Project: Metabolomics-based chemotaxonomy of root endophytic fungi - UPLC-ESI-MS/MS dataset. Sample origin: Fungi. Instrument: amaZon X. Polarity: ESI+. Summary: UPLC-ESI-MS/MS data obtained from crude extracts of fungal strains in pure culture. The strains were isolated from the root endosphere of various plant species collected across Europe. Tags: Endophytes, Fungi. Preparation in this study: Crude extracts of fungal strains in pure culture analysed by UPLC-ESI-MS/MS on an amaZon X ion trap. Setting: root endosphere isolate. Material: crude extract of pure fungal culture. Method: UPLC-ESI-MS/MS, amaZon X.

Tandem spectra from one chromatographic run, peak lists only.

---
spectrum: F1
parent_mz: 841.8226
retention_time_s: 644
masses: [310.0244, 512.1197, 513.1371, 601.1860, 714.3281, 715.3101, 716.3348, 813.4620, 814.4576, 815.4102]
heights: [68, 173, 112, 188, 999, 349, 73, 936, 477, 145]

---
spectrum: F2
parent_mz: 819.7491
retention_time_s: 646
masses: [291.9323, 383.0791, 415.1311, 528.1858, 635.2203, 636.2631, 663.2784, 791.4569, 801.5038, 802.3420]
heights: [329, 291, 298, 631, 999, 559, 446, 364, 360, 291]

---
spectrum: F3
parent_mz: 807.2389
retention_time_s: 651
masses: [369.0668, 437.0364, 514.2019, 550.1633, 635.2974, 771.4204, 787.4422, 789.4517, 790.4331, 791.4844]
heights: [59, 40, 133, 46, 43, 39, 129, 999, 462, 144]

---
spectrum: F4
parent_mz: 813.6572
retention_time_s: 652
masses: [573.1794, 574.1498, 686.2803, 687.2381, 700.3250, 785.3902, 786.3892, 787.4175, 795.4485, 797.3668]
heights: [186, 105, 412, 218, 98, 999, 346, 141, 86, 75]

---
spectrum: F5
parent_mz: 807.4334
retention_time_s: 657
masses: [514.1747, 551.0973, 761.4441, 771.4469, 779.4787, 787.4745, 788.4608, 789.4563, 790.4039, 791.3729]
heights: [159, 88, 120, 71, 73, 289, 148, 999, 388, 148]

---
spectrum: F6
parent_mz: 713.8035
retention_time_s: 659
masses: [276.9187, 398.9451, 416.9915, 419.0992, 433.0083, 677.4557, 694.4878, 695.3749, 696.3699, 697.3257]
heights: [171, 215, 779, 222, 193, 213, 270, 999, 508, 317]

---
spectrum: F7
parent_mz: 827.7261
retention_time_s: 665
masses: [295.9514, 423.0168, 587.1362, 588.1945, 700.2885, 701.2272, 799.4261, 800.4229, 801.4200, 808.4865]
heights: [77, 100, 238, 170, 661, 268, 999, 494, 75, 85]

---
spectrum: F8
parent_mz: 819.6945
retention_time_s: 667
masses: [480.1392, 635.1971, 693.3071, 723.2750, 784.3053, 800.5174, 801.3646, 801.6522, 802.3346, 803.3986]
heights: [387, 448, 766, 366, 398, 483, 868, 403, 756, 999]

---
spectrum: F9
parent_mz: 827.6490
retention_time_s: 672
masses: [296.0564, 569.0684, 587.1769, 588.0563, 700.2705, 701.3074, 799.4541, 800.4503, 808.6439, 809.5510]
heights: [113, 75, 307, 116, 652, 259, 999, 373, 82, 125]

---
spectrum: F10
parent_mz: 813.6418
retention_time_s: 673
masses: [573.1378, 574.1588, 587.2222, 686.2720, 687.3021, 700.3953, 785.3886, 786.4244, 794.3919, 795.4175]
heights: [384, 133, 86, 390, 171, 200, 999, 399, 107, 223]

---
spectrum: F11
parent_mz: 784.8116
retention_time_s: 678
masses: [612.2719, 731.4329, 741.3344, 748.4854, 750.3646, 752.5789, 765.4200, 766.3541, 767.4446, 768.3855]
heights: [480, 284, 309, 442, 272, 538, 999, 744, 815, 279]

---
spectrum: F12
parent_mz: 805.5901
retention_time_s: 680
masses: [514.1648, 663.4269, 759.4796, 760.4774, 769.3731, 777.5231, 786.4376, 787.4460, 788.4377, 789.3849]
heights: [171, 85, 75, 67, 136, 81, 194, 999, 520, 289]

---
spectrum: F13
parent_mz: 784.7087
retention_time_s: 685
masses: [529.1803, 589.3032, 740.3332, 747.3715, 749.5593, 765.1868, 765.5411, 766.3916, 767.6130, 768.4471]
heights: [497, 423, 509, 440, 427, 999, 624, 830, 959, 426]

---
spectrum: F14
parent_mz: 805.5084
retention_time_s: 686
masses: [506.0803, 514.2053, 550.2639, 747.5189, 777.4503, 785.4362, 786.3682, 787.4362, 788.5057, 789.4316]
heights: [262, 212, 238, 214, 199, 199, 359, 999, 653, 347]

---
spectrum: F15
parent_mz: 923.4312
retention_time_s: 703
masses: [463.1234, 464.2018, 465.1096, 467.1151, 479.1851, 481.1342, 482.1240, 483.1016, 903.5482, 904.4855]
heights: [150, 44, 83, 57, 35, 999, 201, 31, 35, 31]

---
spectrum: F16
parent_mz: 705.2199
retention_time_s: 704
masses: [282.9988, 313.1469, 393.0524, 407.0998, 425.0389, 523.1778, 685.4414, 686.4390, 687.4401, 688.4019]
heights: [423, 302, 190, 569, 495, 248, 999, 606, 321, 162]

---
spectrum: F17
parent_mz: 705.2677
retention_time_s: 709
masses: [313.1609, 366.9778, 393.0576, 407.0973, 425.0934, 523.1946, 685.4583, 686.3760, 687.4901, 688.4045]
heights: [150, 139, 999, 257, 273, 140, 719, 598, 351, 194]

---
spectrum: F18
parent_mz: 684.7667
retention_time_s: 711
masses: [282.1524, 384.2466, 630.4639, 648.5635, 649.6623, 665.4783, 666.6105, 667.6069, 668.6522]
heights: [47, 24, 40, 120, 25, 41, 999, 431, 51]

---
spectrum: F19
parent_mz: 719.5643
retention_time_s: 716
masses: [317.0414, 335.0234, 407.0798, 463.0816, 673.3754, 691.4713, 700.4316, 701.4151, 702.4021, 703.4638]
heights: [282, 187, 145, 147, 118, 535, 263, 999, 368, 136]

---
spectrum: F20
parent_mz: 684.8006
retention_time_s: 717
masses: [282.1597, 630.5759, 648.4892, 649.6117, 665.4063, 666.6090, 667.6187, 668.5999]
heights: [30, 52, 101, 37, 36, 999, 398, 100]

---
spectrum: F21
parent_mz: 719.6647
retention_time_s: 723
masses: [283.9662, 333.0214, 334.0175, 407.1352, 659.2955, 700.3649, 700.6080, 701.4469, 702.4014, 703.4301]
heights: [130, 172, 301, 146, 189, 270, 130, 999, 673, 221]

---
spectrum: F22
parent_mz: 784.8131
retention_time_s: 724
masses: [408.9829, 469.1429, 471.0979, 529.3329, 552.0632, 765.3978, 766.4169, 767.3173, 768.5168, 769.3467]
heights: [584, 678, 425, 414, 550, 999, 482, 776, 536, 466]

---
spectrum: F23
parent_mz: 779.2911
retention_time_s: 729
masses: [320.0226, 366.0890, 634.2859, 635.2834, 744.4781, 759.2677, 759.4691, 760.5336, 761.3928, 762.5435]
heights: [346, 402, 999, 330, 464, 457, 817, 352, 545, 556]

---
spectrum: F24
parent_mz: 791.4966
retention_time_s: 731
masses: [335.0694, 479.0726, 481.1984, 605.3468, 729.4347, 771.4266, 772.5176, 773.4319, 774.5431, 775.4693]
heights: [215, 249, 341, 270, 275, 796, 793, 999, 227, 745]

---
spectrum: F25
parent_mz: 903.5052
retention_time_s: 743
masses: [463.0551, 464.2000, 622.4160, 623.3826, 645.3495, 822.5483, 883.5711, 884.4692, 885.6230, 901.5234]
heights: [999, 392, 162, 320, 150, 155, 428, 343, 324, 161]

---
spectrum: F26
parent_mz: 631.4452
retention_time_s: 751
masses: [317.0317, 319.0519, 335.0219, 336.0415, 337.0463, 353.0858, 553.1641, 611.3918, 613.2933, 614.4015]
heights: [654, 584, 999, 243, 205, 208, 333, 298, 664, 288]

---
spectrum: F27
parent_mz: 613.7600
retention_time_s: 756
masses: [299.0566, 300.0477, 301.0521, 302.0604, 317.0319, 319.0249, 335.0573, 336.0367, 337.0527, 338.0428]
heights: [499, 72, 519, 66, 167, 37, 999, 163, 385, 50]

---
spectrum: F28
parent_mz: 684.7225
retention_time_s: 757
masses: [282.1485, 648.5875, 649.6219, 666.6143, 667.5891, 668.5812]
heights: [47, 120, 30, 999, 506, 62]

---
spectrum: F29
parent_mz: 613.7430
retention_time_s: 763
masses: [255.0658, 283.1078, 299.0496, 301.0692, 302.0750, 317.0527, 335.0247, 336.0653, 337.0688, 338.0610]
heights: [234, 219, 859, 516, 204, 219, 999, 175, 415, 135]

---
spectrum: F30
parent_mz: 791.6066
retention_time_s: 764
masses: [463.1180, 479.1184, 493.0691, 745.4537, 755.4729, 771.4757, 772.4134, 773.4673, 774.5021, 775.4299]
heights: [104, 161, 108, 141, 164, 662, 366, 999, 530, 203]
